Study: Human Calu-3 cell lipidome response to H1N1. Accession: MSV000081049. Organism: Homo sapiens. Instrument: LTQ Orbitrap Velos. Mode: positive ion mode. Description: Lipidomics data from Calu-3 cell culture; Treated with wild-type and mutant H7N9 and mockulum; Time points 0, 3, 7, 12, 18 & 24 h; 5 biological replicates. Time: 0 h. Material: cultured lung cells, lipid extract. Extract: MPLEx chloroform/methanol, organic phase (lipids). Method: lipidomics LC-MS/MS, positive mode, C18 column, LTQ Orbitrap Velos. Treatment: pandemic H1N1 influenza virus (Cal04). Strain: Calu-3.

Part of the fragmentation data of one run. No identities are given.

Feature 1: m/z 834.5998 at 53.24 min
(184.0217, 100); (519.5709, 2); (524.4808, 2); (533.3381, 3); (536.4470, 3); (537.4290, 3); (551.3475, 3); (552.6380, 2); (649.6717, 3); (651.6370, 31); (652.5233, 2); (690.4359, 5); (711.6370, 2); (715.7617, 2); (725.8110, 4); (736.4844, 9); (747.5813, 52); (748.6508, 3); (763.6107, 4); (764.4236, 3); (775.6779, 18); (776.5491, 5); (778.9669, 4); (779.5741, 22); (816.3777, 2); (817.2450, 7)

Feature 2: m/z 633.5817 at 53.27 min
(135.1279, 1); (137.0734, 1); (163.1285, 1); (179.1197, 1); (193.1985, 1); (207.1069, 1); (249.3147, 1); (265.3182, 1); (267.2218, 5); (275.3145, 3); (293.2205, 19); (305.3293, 1); (313.2613, 1); (321.2924, 2); (331.3441, 1); (341.2381, 1); (342.2215, 1); (343.3044, 1); (349.2670, 11); (351.3289, 1); (377.4301, 2); (559.6542, 6); (577.6069, 1); (615.6125, 2); (633.5759, 100)

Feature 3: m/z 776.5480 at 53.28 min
(175.0887, 2); (184.0846, 10); (292.2607, 3); (293.2221, 3); (385.3251, 10); (386.3265, 30); (387.3242, 16); (390.2051, 86); (391.3002, 100); (392.3687, 49); (394.1686, 2); (459.2454, 4); (472.1309, 2); (497.2929, 4); (591.3030, 6); (675.4451, 5); (693.6010, 2); (717.3683, 5); (732.0718, 7); (738.6052, 3); (745.6327, 4); (748.3307, 7); (758.5527, 60); (759.8427, 2)

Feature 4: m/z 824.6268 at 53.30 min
(184.0581, 100); (464.3272, 29); (524.2328, 23); (544.2600, 14); (558.1908, 17); (561.3410, 34); (585.5082, 24); (640.6337, 11); (641.5348, 9); (671.1554, 45); (673.7032, 31); (693.7493, 11); (765.6935, 70); (769.4633, 8); (800.7109, 35); (805.7847, 36); (806.6910, 25); (822.3046, 18)

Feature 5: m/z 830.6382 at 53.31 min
(184.0432, 22); (335.9389, 3); (383.2543, 3); (480.2875, 5); (510.4202, 6); (519.3807, 8); (520.4011, 6); (525.4324, 3); (534.1477, 3); (545.3893, 4); (623.6940, 4); (624.5627, 6); (632.5230, 5); (647.5345, 24); (662.3098, 4); (715.6371, 3); (770.7097, 8); (771.6008, 100); (788.3827, 3); (799.0132, 6); (803.5551, 2); (812.7941, 5); (813.6256, 6); (816.6172, 5)

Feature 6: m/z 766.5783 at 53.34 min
(184.0145, 100); (184.9950, 12); (480.4742, 2); (526.3958, 5); (527.3121, 9); (626.5695, 23); (669.5338, 21)

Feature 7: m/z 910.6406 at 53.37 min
(297.3175, 17); (464.3561, 19); (466.5339, 19); (492.2937, 11); (504.5395, 12); (521.2955, 10); (541.6787, 14); (570.5875, 13); (572.5314, 20); (612.6573, 11); (628.3801, 20); (630.6497, 12); (636.4482, 13); (650.5836, 30); (679.6746, 11); (709.5062, 19); (750.4806, 10); (786.4806, 12); (799.2598, 12); (809.5765, 18); (850.5452, 100); (851.5908, 39); (855.5531, 18); (863.9731, 20); (881.7448, 23); (891.8977, 10); (892.9888, 30); (893.9031, 14)

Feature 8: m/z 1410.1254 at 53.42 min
(691.6127, 3); (692.5806, 99); (693.5732, 26); (694.5584, 6); (706.5320, 13); (707.6633, 3); (716.6050, 13); (717.5699, 17); (718.5872, 100); (719.5862, 5); (730.6791, 3); (731.6235, 5); (732.5967, 17); (875.6265, 8); (900.6196, 3); (901.7128, 11); (1351.1969, 6)

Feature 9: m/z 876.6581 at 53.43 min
(184.2056, 23); (302.0141, 11); (464.4733, 11); (492.3964, 15); (509.3643, 11); (560.2781, 11); (592.2510, 32); (605.6078, 61); (616.5356, 17); (620.5016, 13); (684.6095, 12); (689.8170, 35); (691.7167, 64); (714.5710, 13); (731.0239, 13); (740.7325, 16); (753.5243, 14); (756.7399, 17); (778.7206, 23); (789.5514, 43); (790.6646, 12); (792.2975, 11); (794.7115, 100); (816.6080, 49); (817.6624, 42); (840.6932, 12); (858.5947, 51); (859.6969, 12)

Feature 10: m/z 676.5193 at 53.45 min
(95.0855, 2); (97.1013, 2); (135.1169, 2); (184.0729, 7); (266.2836, 3); (267.2866, 3); (311.2579, 64); (312.2610, 100); (313.2638, 60); (340.2922, 2); (341.2958, 2); (364.2601, 10); (365.2643, 17); (366.2672, 10); (535.5071, 9)

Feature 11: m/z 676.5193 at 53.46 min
(318.1487, 66); (486.2539, 32); (535.6469, 100); (610.0068, 62); (659.3970, 5); (666.1383, 48)

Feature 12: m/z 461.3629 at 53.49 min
(137.0896, 11); (289.2361, 38); (319.2154, 61); (335.3238, 38); (385.2507, 43); (401.3571, 71); (424.5080, 100); (443.2792, 30); (451.0157, 12)

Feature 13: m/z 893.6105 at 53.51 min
(305.0576, 5); (490.4248, 10); (504.4489, 6); (516.5590, 4); (524.3067, 6); (547.2842, 6); (610.3734, 4); (646.4596, 5); (652.3811, 4); (680.5258, 5); (708.8744, 9); (709.7360, 9); (738.6241, 5); (749.4757, 6); (753.8553, 5); (770.6147, 4); (790.9985, 7); (807.8177, 4); (832.6458, 9); (833.6296, 48); (834.6548, 16); (835.6255, 13); (836.4990, 16); (837.6354, 100); (849.8495, 5); (875.7960, 12); (876.8087, 18); (884.3665, 7)

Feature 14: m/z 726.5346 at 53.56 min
(361.2265, 14); (362.2488, 25); (363.2244, 22); (364.2335, 58); (365.2308, 100); (366.2234, 33); (585.5654, 6); (628.5008, 5); (666.4572, 8); (667.5944, 57); (682.5505, 3); (707.8115, 8); (708.5640, 35); (709.5072, 4)

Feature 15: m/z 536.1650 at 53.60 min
(147.0659, 5); (149.0451, 63); (150.0440, 2); (167.0557, 14); (221.0847, 15); (223.0640, 12); (225.0431, 5); (239.0954, 7); (281.0516, 81); (282.0522, 10); (299.0622, 100); (300.0628, 13); (326.9664, 8); (341.0186, 13); (344.9771, 26); (345.9771, 4); (355.0706, 3); (359.0290, 18); (360.0292, 3); (415.0375, 53); (416.0384, 11); (503.1086, 3)

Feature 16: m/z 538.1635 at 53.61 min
(147.0654, 8); (149.0448, 97); (150.0436, 10); (151.0414, 25); (167.0553, 20); (221.0840, 15); (223.0648, 14); (225.0587, 9); (239.0953, 7); (281.0509, 67); (282.0514, 31); (283.0480, 86); (299.0614, 82); (300.0623, 39); (301.0589, 100); (328.9631, 8); (341.0175, 6); (343.0154, 15); (344.9758, 12); (345.9760, 10); (346.9736, 30); (359.0282, 9); (360.0292, 6); (361.0259, 22); (415.0353, 12); (416.0366, 12); (417.0341, 93); (505.1030, 6)

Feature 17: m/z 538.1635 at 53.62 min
(281.0248, 8); (282.0149, 4); (283.0159, 11); (505.1409, 36); (520.2806, 5); (521.1077, 100); (521.7518, 4)

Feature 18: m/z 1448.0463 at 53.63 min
(364.2930, 15); (583.4957, 19); (690.5204, 5); (692.7795, 2); (704.6804, 6); (716.6831, 18); (717.6157, 3); (718.6493, 8); (724.5729, 100); (730.7476, 14); (731.7534, 5); (732.5731, 15); (733.2048, 8); (745.7098, 7); (756.5991, 3); (758.9004, 10); (841.8000, 4); (899.5703, 10); (900.6964, 5); (946.8800, 11); (1082.5986, 8); (1386.6118, 4); (1389.2072, 11)

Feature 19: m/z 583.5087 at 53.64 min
(135.0540, 12); (161.2051, 8); (183.0080, 9); (191.2119, 4); (203.1081, 17); (257.1855, 24); (261.2998, 8); (265.2706, 7); (269.3180, 20); (272.0979, 13); (279.3114, 100); (285.1807, 13); (303.2564, 12); (323.3698, 7); (437.2521, 29); (467.6597, 20); (491.5790, 15); (497.4731, 6); (509.6094, 19); (521.8906, 26); (523.1403, 7); (535.7656, 19); (547.5367, 13); (565.7299, 51); (581.2991, 13)

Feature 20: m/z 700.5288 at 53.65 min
(274.3138, 17); (311.2080, 9); (339.6708, 17); (360.1904, 14); (375.2814, 29); (390.3800, 8); (432.1562, 6); (442.4143, 5); (549.6038, 10); (597.1899, 11); (682.1033, 14); (683.1138, 9); (700.5377, 100)

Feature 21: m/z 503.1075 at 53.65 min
(147.0655, 7); (149.0448, 100); (167.0553, 21); (221.0842, 20); (239.0948, 10); (281.0508, 57); (299.0614, 68); (326.9653, 10); (341.0175, 12); (344.9763, 45); (359.0283, 19); (415.0363, 41)

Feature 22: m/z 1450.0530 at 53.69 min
(362.3272, 9); (364.3039, 34); (365.2592, 19); (484.4789, 4); (583.5729, 8); (584.6361, 11); (692.6053, 33); (706.6888, 10); (707.5760, 4); (716.4877, 10); (717.8204, 5); (718.6517, 100); (719.6255, 16); (724.5439, 67); (725.5986, 96); (726.5863, 42); (731.6554, 39); (732.6219, 62); (745.9271, 9); (746.7362, 5); (758.5342, 25); (900.8154, 6); (901.7706, 29); (902.7225, 18); (941.6553, 6); (947.7196, 23); (948.8226, 21); (1391.0510, 11)

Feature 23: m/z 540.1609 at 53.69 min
(149.0448, 73); (150.0436, 20); (151.0415, 58); (167.0551, 10); (169.0518, 12); (223.0799, 11); (225.0595, 10); (281.0505, 23); (282.0513, 18); (283.0480, 81); (284.0486, 28); (285.0450, 32); (299.0612, 28); (300.0619, 26); (301.0588, 100); (302.0592, 33); (303.0560, 38); (343.0154, 10); (345.0145, 8); (346.9737, 23); (347.9741, 12); (348.9711, 20); (361.0255, 12); (362.0260, 7); (363.0247, 12); (417.0330, 16); (418.0346, 15); (419.0323, 48)

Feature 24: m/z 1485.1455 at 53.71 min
(692.6122, 7); (693.6312, 7); (716.6022, 4); (717.7061, 5); (718.6216, 94); (719.6219, 17); (720.5939, 4); (732.7225, 13); (733.7095, 2); (766.6156, 9); (767.6102, 12); (768.6207, 100); (769.6483, 11); (781.6578, 3); (782.6797, 16); (792.7025, 6); (793.6396, 8); (794.6962, 3); (901.6879, 8); (950.6515, 2); (951.6621, 7); (1426.1544, 3); (1427.1946, 7)

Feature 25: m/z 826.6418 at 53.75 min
(184.1327, 23); (311.2961, 19); (312.2669, 9); (449.3671, 6); (458.3061, 10); (490.5212, 35); (510.1110, 11); (520.7122, 5); (525.3992, 5); (527.4717, 11); (547.6075, 12); (556.1216, 6); (615.2074, 11); (627.7664, 15); (639.7217, 11); (641.8835, 37); (685.8201, 33); (697.8247, 7); (703.6149, 15); (709.5891, 9); (725.7826, 7); (728.2397, 7); (754.4646, 14); (764.8248, 15); (767.4962, 100); (794.7223, 14); (798.7244, 10); (808.7905, 42)

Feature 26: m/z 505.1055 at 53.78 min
(96.0941, 5); (149.0447, 100); (150.0435, 13); (151.0414, 30); (167.0550, 23); (196.0957, 5); (207.0263, 5); (221.0840, 18); (223.0813, 9); (237.9432, 5); (239.0949, 13); (281.0507, 28); (282.0511, 10); (283.0474, 36); (299.0618, 37); (300.0622, 16); (301.0588, 36); (327.9512, 5); (328.9629, 9); (343.0121, 10); (344.9735, 10); (345.9744, 10); (346.9730, 36); (349.1273, 5); (360.0300, 6); (361.0243, 18); (417.0331, 35); (434.9115, 5)

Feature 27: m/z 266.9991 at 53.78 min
(224.9785, 100)

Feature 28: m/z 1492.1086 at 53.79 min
(627.4651, 7); (718.0204, 7); (718.6744, 78); (719.6080, 100); (720.6569, 24); (722.7682, 8); (733.6941, 12); (734.6957, 23); (744.6858, 6); (745.5834, 11); (758.6366, 16); (760.7603, 5); (768.5978, 15); (771.7289, 8); (772.6412, 61); (773.6388, 67); (774.7164, 11); (786.7277, 13); (787.8253, 16); (788.7332, 12); (803.7916, 6); (955.7762, 6); (956.8762, 11); (957.7495, 6); (1108.1567, 7); (1133.7633, 8); (1146.4921, 7); (1432.3146, 7)

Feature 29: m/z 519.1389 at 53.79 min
(104.9457, 4); (111.0160, 3); (126.0684, 3); (149.0446, 83); (161.2055, 3); (167.0553, 18); (173.1819, 4); (208.7633, 4); (221.0830, 7); (225.0426, 15); (239.0935, 6); (265.0162, 4); (281.0504, 73); (299.0610, 100); (308.8506, 3); (320.0675, 3); (326.9653, 10); (334.1077, 3); (341.0152, 7); (344.9757, 37); (348.0571, 3); (415.0318, 4); (427.0542, 3); (434.2915, 3); (445.9734, 3)

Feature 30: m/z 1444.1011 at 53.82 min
(308.0765, 7); (586.6804, 14); (627.7162, 9); (655.5018, 12); (667.7849, 8); (674.6808, 6); (691.4403, 6); (694.6338, 3); (707.5992, 6); (708.9382, 5); (712.6478, 10); (718.5995, 100); (719.7791, 61); (720.6882, 67); (742.4337, 4); (743.5907, 4); (750.6860, 7); (751.7493, 15); (752.5253, 10); (909.6941, 3); (1022.7015, 2); (1145.2101, 7); (1196.6794, 7); (1412.7030, 14); (1425.4955, 23); (1426.6057, 8)

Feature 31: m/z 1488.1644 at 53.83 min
(692.6633, 2); (718.6241, 75); (719.6538, 77); (720.6320, 20); (732.6246, 11); (733.6636, 13); (734.7426, 3); (744.7558, 6); (745.6530, 2); (768.6816, 79); (769.6511, 100); (770.6381, 23); (782.7336, 13); (783.6596, 16); (784.6848, 5); (794.6251, 3); (795.6974, 3); (901.6405, 4); (902.6865, 7); (903.7307, 2); (951.7408, 5); (952.7258, 8); (953.7134, 2); (1428.1951, 8); (1429.2457, 5)

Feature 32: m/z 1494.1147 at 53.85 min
(628.5915, 4); (718.6636, 10); (719.6335, 12); (720.6766, 6); (721.7095, 4); (734.5729, 99); (735.6812, 15); (747.7957, 6); (748.6949, 14); (749.7438, 6); (758.7579, 14); (759.6232, 16); (760.6362, 100); (761.6978, 4); (768.6372, 7); (769.6021, 9); (770.6265, 10); (773.7065, 8); (774.7009, 23); (775.7006, 8); (917.6945, 7); (943.7960, 5); (1109.2726, 4); (1114.6960, 4); (1122.5841, 6); (1134.4642, 13); (1135.6731, 6); (1435.1849, 10)

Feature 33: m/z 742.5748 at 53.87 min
(183.9897, 100); (184.9817, 17); (463.5055, 3); (479.3019, 2); (502.4411, 8); (503.3640, 8); (504.4142, 4); (560.5330, 3); (681.6207, 6); (682.5409, 29); (683.5844, 11); (684.5497, 4); (724.6205, 3)

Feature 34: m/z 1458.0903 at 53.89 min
(509.7393, 4); (535.4407, 4); (557.5353, 4); (681.6542, 27); (690.6687, 44); (692.6814, 66); (693.7487, 4); (706.6519, 8); (714.7445, 6); (716.5638, 27); (719.6922, 5); (720.6704, 12); (721.6719, 9); (732.7336, 4); (734.6708, 100); (735.6115, 10); (737.7083, 6); (738.5625, 5); (740.6348, 92); (742.5616, 38); (766.7115, 34); (768.7220, 44); (780.8842, 6); (782.4862, 7); (853.5912, 4); (873.7793, 8); (899.6790, 8); (951.8314, 4)

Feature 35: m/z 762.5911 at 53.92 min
(184.0057, 100); (185.0005, 25); (185.9858, 11); (719.5026, 2)

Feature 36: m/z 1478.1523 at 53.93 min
(716.6693, 2); (718.6012, 100); (719.7325, 4); (732.7137, 9); (734.6161, 10); (735.6974, 2); (742.7802, 3); (743.8925, 4); (744.6630, 14); (748.7650, 3); (758.7020, 3); (760.6187, 70); (761.7456, 3); (774.6627, 14); (901.7472, 3); (943.6404, 10); (1419.0605, 6)

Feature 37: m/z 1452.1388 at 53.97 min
(692.5871, 29); (706.6120, 3); (718.5620, 100); (732.6013, 12); (733.9482, 4); (734.5947, 59); (735.5314, 3); (748.6451, 11); (760.6020, 22); (774.6692, 4); (901.7493, 3); (917.7340, 8); (943.6499, 3); (1393.0994, 6)

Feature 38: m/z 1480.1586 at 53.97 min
(718.6511, 90); (719.6564, 100); (720.6570, 24); (732.6530, 10); (733.6725, 9); (734.6379, 8); (735.6471, 8); (744.6644, 9); (745.6683, 11); (746.6627, 3); (759.8182, 3); (760.6750, 53); (761.6421, 70); (762.6577, 16); (774.6672, 10); (775.6616, 16); (776.6798, 3); (901.7037, 2); (902.7700, 4); (943.7161, 6); (944.6923, 11); (945.7190, 3); (1420.1552, 7); (1421.1656, 5)

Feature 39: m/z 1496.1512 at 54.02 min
(734.6151, 80); (735.6120, 94); (736.6107, 19); (748.6182, 12); (749.6315, 15); (750.6327, 3); (760.6318, 83); (761.6078, 100); (762.6475, 24); (774.6447, 13); (775.6652, 17); (776.7515, 3); (917.6985, 4); (918.6475, 8); (943.7283, 6); (944.6957, 6); (1436.0697, 9); (1437.1287, 4)

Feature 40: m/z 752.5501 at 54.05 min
(266.2529, 2); (267.2117, 4); (292.2558, 3); (361.3411, 11); (362.3371, 24); (363.3260, 18); (364.2499, 52); (365.2539, 59); (366.2699, 43); (387.3664, 12); (388.3405, 49); (389.3907, 24); (390.3369, 64); (391.3032, 100); (392.3533, 49); (420.3888, 3); (478.3860, 4); (610.4614, 2); (611.5429, 6); (654.6851, 4); (693.4945, 10); (733.3906, 9); (734.6215, 77)

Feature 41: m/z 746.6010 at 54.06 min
(184.0469, 100); (185.0899, 17); (186.0291, 6); (386.3294, 3); (605.5186, 8); (623.5985, 4); (703.6025, 31)

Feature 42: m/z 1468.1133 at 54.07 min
(706.7727, 8); (707.5977, 15); (708.6105, 3); (734.6049, 100); (735.6333, 52); (748.7761, 10); (749.6993, 6); (760.5556, 4); (761.8289, 11); (762.7659, 4); (917.8683, 7); (918.6694, 3); (1409.1927, 3)

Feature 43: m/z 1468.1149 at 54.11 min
(705.7408, 5); (706.6089, 32); (707.6105, 38); (708.5998, 8); (720.6657, 5); (721.6687, 3); (734.5919, 100); (735.6635, 2); (736.7034, 2); (748.6584, 18); (760.6395, 13); (761.6551, 21); (762.7073, 12); (774.6224, 6); (775.8478, 6); (776.7208, 3); (917.6748, 7); (943.6917, 3); (1407.9718, 2); (1409.1050, 5)

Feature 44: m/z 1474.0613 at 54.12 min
(364.2738, 20); (365.3111, 11); (390.3265, 11); (697.5823, 16); (706.6517, 21); (707.7068, 18); (714.6201, 34); (720.5372, 11); (724.5704, 40); (725.6617, 77); (730.6309, 31); (731.7122, 12); (740.4612, 18); (744.6768, 23); (750.5837, 100); (751.5712, 81); (756.6595, 15); (757.6307, 12); (768.6572, 52); (769.7535, 42); (770.5979, 20); (782.9245, 15); (783.6400, 25); (947.8904, 21); (972.9146, 31); (973.8315, 33); (1415.2988, 13); (1416.0784, 21)

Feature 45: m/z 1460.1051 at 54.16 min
(683.6159, 4); (692.6541, 64); (706.6660, 6); (716.6058, 26); (718.5603, 81); (732.6497, 13); (735.6353, 3); (742.6807, 83); (744.6252, 100); (756.6345, 4); (758.7393, 5); (760.6841, 20); (767.5962, 5); (768.7284, 83); (777.4821, 3); (782.7407, 7); (827.6357, 5); (866.6200, 4); (871.9349, 4); (875.6804, 8); (901.8878, 6); (927.7190, 3); (951.6675, 6); (1400.9471, 30); (1401.6034, 3)

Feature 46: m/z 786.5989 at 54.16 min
(184.1418, 100); (264.2720, 8); (306.0312, 17); (354.3088, 5); (503.3081, 47); (505.2371, 12); (603.6471, 18); (709.0608, 14); (726.5590, 45); (727.8719, 18); (783.5599, 21); (784.3182, 31)

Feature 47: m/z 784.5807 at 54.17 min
(184.1331, 5); (600.6694, 8); (601.6251, 14); (648.5541, 4); (660.5367, 2); (724.6017, 17); (725.5731, 100); (726.4509, 5)

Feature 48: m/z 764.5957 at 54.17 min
(124.9999, 3); (184.0732, 100); (185.0769, 43); (186.0775, 45); (187.0810, 11)

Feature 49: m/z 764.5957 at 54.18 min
(184.0645, 100); (185.0463, 34); (186.0668, 58); (187.0074, 17); (347.3081, 4); (349.2016, 3); (464.7451, 3); (504.3123, 3); (507.6074, 8); (581.5836, 3); (623.5641, 5); (666.6439, 2); (667.6667, 12); (705.5581, 38); (721.8662, 6); (746.5801, 3); (764.5924, 10)

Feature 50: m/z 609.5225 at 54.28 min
(131.1167, 19); (149.1462, 28); (165.1316, 29); (173.2065, 16); (217.0853, 43); (256.2361, 13); (261.2916, 27); (263.2504, 33); (269.2181, 9); (279.1765, 79); (287.3174, 12); (293.1752, 30); (306.6813, 44); (317.3388, 47); (377.4171, 32); (381.2909, 44); (485.6588, 38); (509.5497, 46); (517.5497, 70); (535.6862, 33); (555.5687, 46); (573.6005, 17); (591.7089, 100)

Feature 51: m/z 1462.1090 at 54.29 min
(308.2042, 7); (596.3055, 2); (693.9205, 4); (718.6380, 33); (719.6087, 10); (732.7710, 17); (744.7178, 45); (746.5258, 2); (759.4501, 4); (770.6923, 8); (883.6655, 4); (884.6216, 53); (885.7512, 100); (886.8669, 5); (901.6978, 8); (927.8798, 3); (1263.9830, 3); (1403.5037, 6); (1437.3209, 4)
